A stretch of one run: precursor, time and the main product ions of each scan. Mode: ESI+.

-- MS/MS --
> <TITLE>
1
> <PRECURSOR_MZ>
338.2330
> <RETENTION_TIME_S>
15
# m/z  int
59.0628  100.0
60.0656  15.6
60.0834  19.0
88.1124  3.5
149.0223  6.9
255.1436  4.1
280.0917  3.8
296.1987  3.4
321.1881  3.4
321.2224  5.8

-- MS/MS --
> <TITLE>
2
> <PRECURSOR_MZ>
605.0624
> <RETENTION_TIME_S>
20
# m/z  int
285.0445  50.9
338.0446  100.0
339.0450  34.3
340.0445  46.0
391.0494  81.1
444.0470  59.7
446.0464  89.7
497.0340  46.5
552.0449  45.5
588.3322  41.6

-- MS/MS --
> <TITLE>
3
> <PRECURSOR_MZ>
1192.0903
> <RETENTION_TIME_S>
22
# m/z  int
644.4359  61.9
910.2242  55.2
940.1747  98.1
940.2135  60.8
944.1765  51.5
978.1259  57.2
1094.3735  65.6
1118.0247  61.2
1132.3488  51.3
1192.0775  100.0

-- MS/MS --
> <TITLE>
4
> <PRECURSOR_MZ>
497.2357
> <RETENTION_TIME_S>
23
# m/z  int
136.9392  46.5
218.9424  34.3
234.9162  23.2
300.9457  14.1
316.9199  51.5
332.8942  10.4
398.9231  16.2
414.8950  3.1
497.2345  100.0

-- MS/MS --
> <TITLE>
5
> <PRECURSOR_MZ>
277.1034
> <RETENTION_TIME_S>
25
# m/z  int
96.9260  6.1
112.8946  100.0
115.0379  2.4
136.9378  6.0
143.1594  3.4
157.0486  7.1
165.0580  2.3
185.2116  3.9
193.0381  2.5
203.0932  4.0

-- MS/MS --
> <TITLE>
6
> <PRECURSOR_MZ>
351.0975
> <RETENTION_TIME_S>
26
# m/z  int
112.8956  3.3
136.9378  1.8
253.0781  1.5
253.0939  1.2
253.1123  1.8
268.8293  2.4
269.0775  1.3
334.1780  1.2
334.2124  2.0
351.0983  100.0

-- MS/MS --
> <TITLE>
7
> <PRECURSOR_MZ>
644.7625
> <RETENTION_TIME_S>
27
# m/z  int
112.8961  52.9
177.1127  46.4
300.9405  80.6
316.9171  100.0
318.9297  62.2
425.1342  90.7
426.1343  47.4
426.1613  56.0
480.9292  78.3
547.0312  63.4

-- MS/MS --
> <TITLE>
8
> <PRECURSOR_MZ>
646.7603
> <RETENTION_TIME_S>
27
# m/z  int
176.8739  100.0
212.8441  36.1
294.8748  45.3
409.1574  86.7
425.1392  47.6
450.7968  38.5
548.7581  92.8
548.7938  38.6
548.9359  46.4
646.7642  91.1

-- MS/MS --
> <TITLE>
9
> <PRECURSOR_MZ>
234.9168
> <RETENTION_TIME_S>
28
# m/z  int
136.9396  100.0
179.1057  3.7
234.9173  31.1

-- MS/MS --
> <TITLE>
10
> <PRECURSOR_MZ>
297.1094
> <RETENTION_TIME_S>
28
# m/z  int
59.0643  5.3
149.0222  71.1
150.0266  67.9
160.9025  6.1
205.0839  7.7
206.0893  15.6
252.8552  5.3
265.1645  6.4
280.1633  29.8
297.1109  100.0

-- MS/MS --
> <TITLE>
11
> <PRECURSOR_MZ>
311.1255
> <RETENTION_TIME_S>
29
# m/z  int
123.1190  3.2
209.1179  9.4
212.8406  9.4
237.1099  7.4
238.1709  3.5
255.1199  4.6
293.1804  4.3
293.2104  3.0
294.1973  8.2
311.1271  100.0

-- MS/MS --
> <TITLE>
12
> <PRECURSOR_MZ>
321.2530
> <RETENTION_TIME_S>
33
# m/z  int
122.0587  2.1
123.1155  8.0
182.1152  2.1
230.1621  1.9
238.1483  1.6
239.1200  1.7
244.1609  1.5
248.1641  37.0
262.1263  2.3
321.2528  100.0

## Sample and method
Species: Mus musculus
Study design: Macrophages from wild type and RAGE knockout mice were left untreated or exposed to BSA control, palmitate plus oleate, or conditioned media from adipocytes treated with BSA or palmitate plus oleate. The study examines how fatty acids and genotype affect macrophage lipid levels, with 4 replicates per group.
Sample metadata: method: QTOF positive mode; treatment: adipocyte conditioned medium, palmitate + oleate; material: macrophages; genotype: wild type
Title: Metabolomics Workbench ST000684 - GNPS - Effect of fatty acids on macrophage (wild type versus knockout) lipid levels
